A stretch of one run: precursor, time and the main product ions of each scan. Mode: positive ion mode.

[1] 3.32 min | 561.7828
++++, >50%: 136.074; 217.132; 230.112; 235.142; 263.137
+++, 15-50%: 236.146; 245.128; 264.143; 359.201; 360.201; 430.718; 431.217; 527.289; 561.790

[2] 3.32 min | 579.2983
++++, >50%: 229.154
+++, 15-50%: 169.094; 263.130; 287.140; 440.249
++, 4-15%: 172.151; 183.147; 184.110; 212.104; 217.138; 230.119; 325.133; 391.125; 534.216

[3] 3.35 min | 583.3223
++++, >50%: 230.111
+++, 15-50%: 181.093; 211.139; 214.115; 217.116; 229.151; 231.096; 245.130; 267.114; 300.107; 399.206; 419.187; 423.164; 433.207

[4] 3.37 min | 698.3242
++++, >50%: 229.153
+++, 15-50%: 212.100; 217.081; 256.160; 288.116; 331.132; 349.145; 365.180; 462.225; 473.271; 575.309; 616.332; 695.461; 698.327

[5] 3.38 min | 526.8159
++++, >50%: 229.154; 526.812
+++, 15-50%: 230.157
++, 4-15%: 171.109; 171.150; 183.148; 185.131; 199.142; 367.225; 393.217; 425.709; 441.759; 442.269; 523.335

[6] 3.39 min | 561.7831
++++, >50%: 235.142; 263.139
+++, 15-50%: 136.073; 217.133; 230.113; 264.140; 359.204; 430.712; 431.227; 527.287
++, 4-15%: 236.150; 264.098; 360.195; 373.223

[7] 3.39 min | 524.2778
++++, >50%: 229.155
+++, 15-50%: 230.160; 268.161; 480.255
++, 4-15%: 177.090; 188.133; 199.138; 237.109; 245.120; 246.126; 292.056; 312.058; 376.226; 413.235

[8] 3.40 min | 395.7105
++++, >50%: 229.155
+++, 15-50%: 120.078; 230.153; 233.127; 245.124; 261.126; 330.161; 383.227
++, 4-15%: 86.095; 136.074; 218.144; 223.148; 273.122; 302.156

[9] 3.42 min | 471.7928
++++, >50%: 116.072
+++, 15-50%: 110.075; 159.084; 165.119; 173.052; 183.142; 212.106; 235.140; 236.152; 240.174; 302.157; 399.214; 411.350; 440.250

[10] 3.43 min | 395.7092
++++, >50%: 229.150
+++, 15-50%: 98.061; 120.078; 127.084; 173.117; 217.139; 229.104; 230.156; 233.129; 245.129; 261.123; 286.171; 290.137; 355.093

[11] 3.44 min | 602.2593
++++, >50%: 217.131; 360.189; 487.200; 602.267
+++, 15-50%: 155.068; 167.081; 197.131; 230.111; 245.117; 340.123; 407.204; 459.198; 488.205; 525.266

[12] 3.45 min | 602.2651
++++, >50%: 245.126; 487.199; 602.263
+++, 15-50%: 116.071; 217.131; 229.147; 230.121; 230.162; 243.152; 340.141; 360.185; 362.199; 573.273; 585.091

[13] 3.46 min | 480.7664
++++, >50%: 244.127
+++, 15-50%: 137.079; 211.141; 235.143; 245.125; 263.134; 292.198; 300.199; 310.204; 337.200; 454.256
++, 4-15%: 217.135; 246.134; 282.139

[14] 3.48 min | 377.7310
++++, >50%: 229.155
+++, 15-50%: 115.086; 138.124; 167.123; 188.027; 195.075; 195.142; 237.163; 265.166; 266.165; 296.183; 324.229; 355.179; 369.121

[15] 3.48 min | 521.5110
++++, >50%: 229.153
+++, 15-50%: 155.154; 207.135; 219.109; 236.130; 236.954; 238.159; 248.173; 296.149; 338.222; 358.108; 393.223; 407.150; 466.075

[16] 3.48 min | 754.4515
++++, >50%: 360.195; 754.457
+++, 15-50%: 197.125; 256.091; 264.093; 265.165; 266.138; 326.210; 327.085; 366.680; 384.169; 428.200; 433.085; 450.259

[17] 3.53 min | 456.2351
++++, >50%: 235.142; 263.138
+++, 15-50%: 136.073; 236.147; 264.137; 439.191
++, 4-15%: 91.055; 229.157; 291.138; 292.125; 382.167; 383.227; 393.187; 456.235

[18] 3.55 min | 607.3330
++++, >50%: 230.112
++, 4-15%: 136.073; 185.160; 213.083; 213.156; 231.113; 232.117; 261.126; 337.223; 365.218; 376.218; 408.188; 497.277; 594.320

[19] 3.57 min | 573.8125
++++, >50%: 171.149; 199.143; 474.744
+++, 15-50%: 200.146; 217.131; 245.125; 344.180; 475.248; 475.747; 480.251; 573.811
++, 4-15%: 395.155; 508.236; 526.266

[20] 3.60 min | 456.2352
++++, >50%: 235.143; 263.134
+++, 15-50%: 136.072; 156.952; 183.145; 230.154; 413.267
++, 4-15%: 206.155; 229.158; 236.143; 239.114; 330.187; 377.191; 439.177

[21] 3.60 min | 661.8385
++++, >50%: 244.128
+++, 15-50%: 173.135; 201.122; 230.113; 231.112; 245.116; 318.119; 341.222; 343.193; 392.130; 585.835; 594.319; 603.322; 604.328

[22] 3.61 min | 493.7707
++++, >50%: 116.070
+++, 15-50%: 117.072; 235.143
++, 4-15%: 136.074; 183.147; 199.143; 217.134; 229.152; 245.130; 263.139; 337.230; 342.177; 365.217; 480.276

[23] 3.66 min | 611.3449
++++, >50%: 245.111
++, 4-15%: 169.133; 197.127; 217.133; 246.115; 296.195; 373.165; 395.261; 486.265; 583.325
+, <4%: 116.066

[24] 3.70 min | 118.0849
++++, >50%: 118.083
+++, 15-50%: 113.968

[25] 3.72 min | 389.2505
++++, >50%: 389.249
+++, 15-50%: 229.155; 245.133
++, 4-15%: 153.089; 250.078; 258.102; 273.125; 284.142; 330.984; 371.319

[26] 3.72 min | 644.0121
++++, >50%: 644.015
+++, 15-50%: 86.095; 116.068; 152.079; 217.128; 229.153; 230.124; 244.122; 298.169; 319.209; 453.217; 518.151; 621.789; 642.322

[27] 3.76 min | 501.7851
++++, >50%: 185.164; 213.158; 229.153; 383.227
+++, 15-50%: 230.155; 245.129; 286.172; 376.224; 377.226; 384.229; 399.199
++, 4-15%: 136.072; 377.250; 388.181

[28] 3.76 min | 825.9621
++++, >50%: 344.181; 725.420; 825.960
+++, 15-50%: 197.129; 199.102; 227.101; 230.112; 245.121; 345.183; 397.243; 583.311; 626.352; 726.423; 727.421

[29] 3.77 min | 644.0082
++++, >50%: 229.153; 644.003
+++, 15-50%: 110.074; 169.101; 181.102; 183.157; 206.078; 225.123; 263.155; 276.174; 426.249; 433.152; 463.152; 513.287

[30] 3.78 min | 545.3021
++++, >50%: 201.121; 229.153; 300.191; 383.228
+++, 15-50%: 173.127; 286.175; 301.191; 463.256; 464.252
++, 4-15%: 116.068; 230.158; 384.227; 435.255; 530.290

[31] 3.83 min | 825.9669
++++, >50%: 167.083; 199.114; 211.126; 217.130; 226.120; 227.101; 244.126; 376.917; 398.133; 433.954; 435.246; 469.924; 581.927; 725.411

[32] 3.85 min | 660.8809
++++, >50%: 344.180
+++, 15-50%: 169.135; 199.100; 296.192; 345.189; 395.260
++, 4-15%: 166.088; 183.118; 227.103; 247.123; 342.186; 365.225; 429.235; 583.342

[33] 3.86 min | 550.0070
++++, >50%: 200.139
+++, 15-50%: 116.074; 201.119; 228.134; 229.161; 245.115; 248.917; 252.111; 264.137; 302.970; 338.883; 341.109; 404.158; 433.225

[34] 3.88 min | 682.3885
++++, >50%: 360.190
+++, 15-50%: 173.124; 197.128; 226.119; 263.133; 296.202; 340.160; 361.194; 653.366; 654.383
++, 4-15%: 212.092; 264.139; 453.247; 519.280

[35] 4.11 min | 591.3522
++++, >50%: 278.189
+++, 15-50%: 183.145; 192.085; 200.136; 233.082; 233.136; 279.187; 299.168; 436.227; 529.198; 591.350
++, 4-15%: 191.082; 451.259; 471.270

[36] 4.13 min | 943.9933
++++, >50%: 943.991
++, 4-15%: 199.095; 220.142; 229.151; 244.142; 312.205; 332.862; 368.995; 391.172; 459.213; 479.141; 625.332; 668.343; 715.405

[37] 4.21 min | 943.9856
++++, >50%: 943.992
++, 4-15%: 173.076; 232.102; 328.656; 344.182; 464.784; 583.308; 613.767; 863.481; 879.560; 924.263
+, <4%: 322.845; 342.191; 345.165

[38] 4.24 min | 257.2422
++++, >50%: 257.244
+++, 15-50%: 89.059; 99.106; 239.122; 252.951
++, 4-15%: 241.026

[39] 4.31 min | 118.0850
++++, >50%: 118.085
++, 4-15%: 97.994

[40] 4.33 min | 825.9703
++++, >50%: 825.963
+++, 15-50%: 245.891; 264.890; 286.890; 469.917; 711.971
++, 4-15%: 337.878; 342.179; 345.863; 421.089; 435.186; 484.301; 689.113; 757.461

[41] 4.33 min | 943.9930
++++, >50%: 943.997
+++, 15-50%: 234.041; 447.168
++, 4-15%: 155.062; 229.151; 322.055; 364.176; 365.214; 411.217; 414.195; 424.485; 547.973; 662.292; 703.864

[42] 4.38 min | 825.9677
++++, >50%: 825.964
+++, 15-50%: 156.978; 245.889; 278.853; 315.909; 337.898; 419.083; 601.910; 694.951
++, 4-15%: 203.064; 366.202; 600.976; 673.948; 696.244

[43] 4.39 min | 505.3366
++++, >50%: 505.334
++, 4-15%: 281.028; 286.112; 288.817; 343.884; 414.260; 442.815; 447.001; 479.978; 502.457
+, <4%: 219.143

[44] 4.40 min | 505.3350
++++, >50%: 505.330
++, 4-15%: 279.227; 368.903; 373.921; 405.038; 429.056; 437.233; 478.902
+, <4%: 326.040; 336.181; 339.216; 356.218; 380.923; 445.084

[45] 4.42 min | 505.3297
++++, >50%: 505.335
++, 4-15%: 284.021; 314.212; 421.245; 445.098; 503.021
+, <4%: 105.031

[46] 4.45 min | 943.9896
++++, >50%: 943.990
++, 4-15%: 205.110; 239.107; 318.181; 383.199; 482.338; 512.913; 586.654; 648.417; 664.814; 717.354; 767.025; 902.028; 941.457

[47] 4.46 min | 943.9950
++++, >50%: 943.988
++, 4-15%: 156.067; 231.121; 283.138; 329.125; 345.183; 360.191; 416.014; 552.379; 633.266; 663.296; 696.012; 939.489; 942.442

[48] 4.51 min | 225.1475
++++, >50%: 225.148
++, 4-15%: 97.101; 182.957

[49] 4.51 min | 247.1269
++++, >50%: 124.087; 247.128
++, 4-15%: 206.382

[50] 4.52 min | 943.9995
++++, >50%: 943.997
++, 4-15%: 200.097; 308.197; 324.177; 327.897; 423.165; 569.003; 607.786; 624.228; 665.630; 782.364; 872.772; 883.078; 908.016

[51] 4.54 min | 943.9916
++++, >50%: 943.999
++, 4-15%: 141.038; 191.074; 213.113; 559.610; 588.951; 662.240; 665.008; 770.800; 804.441; 814.996; 883.958; 922.037; 941.451

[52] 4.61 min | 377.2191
++++, >50%: 377.217
++, 4-15%: 298.801; 301.073; 313.204; 317.903; 338.182; 354.180; 360.806; 375.213
+, <4%: 318.120

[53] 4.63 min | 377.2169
++++, >50%: 377.216
++, 4-15%: 122.968; 319.154; 331.216; 335.179; 359.168; 375.150

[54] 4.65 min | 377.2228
++++, >50%: 377.219
+++, 15-50%: 235.077
++, 4-15%: 115.956; 164.930; 244.117; 289.013; 300.908; 301.924; 313.199; 330.078; 331.220; 355.194; 375.206
+, <4%: 248.865

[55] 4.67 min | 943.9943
++++, >50%: 943.988
++, 4-15%: 155.073; 220.933; 249.130; 292.092; 332.989; 423.335; 475.228; 500.269; 530.906; 573.270; 622.377; 782.434; 800.650

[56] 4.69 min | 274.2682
++++, >50%: 274.270
++, 4-15%: 100.991; 198.960; 216.129; 241.146; 256.259

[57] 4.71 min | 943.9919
++++, >50%: 943.986
+++, 15-50%: 163.145; 219.172; 423.356; 441.370; 599.389
++, 4-15%: 177.154; 185.134; 217.196; 221.174; 227.176; 431.135; 617.398; 782.451

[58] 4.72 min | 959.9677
++++, >50%: 959.965
+++, 15-50%: 311.135; 330.167; 379.747; 497.139; 544.958; 545.985; 596.717; 625.263; 690.137; 957.893
++, 4-15%: 861.055; 878.983; 958.001

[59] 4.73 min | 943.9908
++++, >50%: 943.987
++, 4-15%: 80.946; 188.019; 285.253; 344.032; 462.843; 518.109; 543.973; 549.250; 598.964; 617.767; 656.240; 763.377; 877.396

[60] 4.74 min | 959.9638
++++, >50%: 959.978
+++, 15-50%: 215.089; 491.220; 582.088; 598.997; 687.086; 756.911; 897.450; 957.983
++, 4-15%: 213.119; 331.214; 373.119; 541.978; 785.856

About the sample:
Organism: Staphylococcus aureus
Acquired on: maXis
Extract: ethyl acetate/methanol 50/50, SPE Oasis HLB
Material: bacterial isolate extract
Clinical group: atopic dermatitis
Data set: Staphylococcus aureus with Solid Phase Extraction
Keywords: metabolomics, LC-MS
MassIVE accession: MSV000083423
